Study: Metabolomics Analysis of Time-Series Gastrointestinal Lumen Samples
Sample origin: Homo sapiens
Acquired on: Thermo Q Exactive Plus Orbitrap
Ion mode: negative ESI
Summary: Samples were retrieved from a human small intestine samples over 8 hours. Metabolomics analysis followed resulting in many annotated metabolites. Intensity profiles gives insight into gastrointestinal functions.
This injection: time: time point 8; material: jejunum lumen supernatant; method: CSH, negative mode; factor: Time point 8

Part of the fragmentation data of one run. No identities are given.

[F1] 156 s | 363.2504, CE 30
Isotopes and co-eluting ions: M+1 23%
{"masses": [281.173,281.247,363.250],
 "heights": [11,1000,170]}

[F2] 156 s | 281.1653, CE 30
{"masses": [70.310],
 "heights": [1000]}

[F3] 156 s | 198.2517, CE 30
{"masses": [70.495,79.081,88.802,111.676,144.099,153.548,168.511],
 "heights": [830,839,884,984,1000,965,897]}

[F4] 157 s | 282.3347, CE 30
{"masses": [282.177,282.251,282.325,282.343],
 "heights": [9,1000,6,7]}

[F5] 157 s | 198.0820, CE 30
{"masses": [86.307,113.221],
 "heights": [1000,788]}

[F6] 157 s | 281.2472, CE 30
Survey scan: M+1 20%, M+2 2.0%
{"masses": [281.172,281.247],
 "heights": [7,1000]}

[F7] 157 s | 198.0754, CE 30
{"masses": [94.867,113.860,121.885],
 "heights": [1000,999,913]}

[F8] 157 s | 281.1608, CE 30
{"masses": [281.171,281.189,281.247,281.304,281.319],
 "heights": [8,5,1000,6,6]}

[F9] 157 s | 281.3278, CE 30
{"masses": [281.173,281.190,281.247,281.342],
 "heights": [10,5,1000,8]}

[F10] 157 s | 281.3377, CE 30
{"masses": [70.310],
 "heights": [1000]}

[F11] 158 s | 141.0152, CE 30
{"masses": [77.990,79.085,95.130,100.093,106.026,107.855,110.980,113.928,127.882,141.018],
 "heights": [714,720,612,611,698,635,634,650,644,1000]}

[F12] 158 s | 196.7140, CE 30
{"masses": [85.616,117.087,118.853,120.374,142.193,177.144],
 "heights": [812,1000,943,886,915,923]}
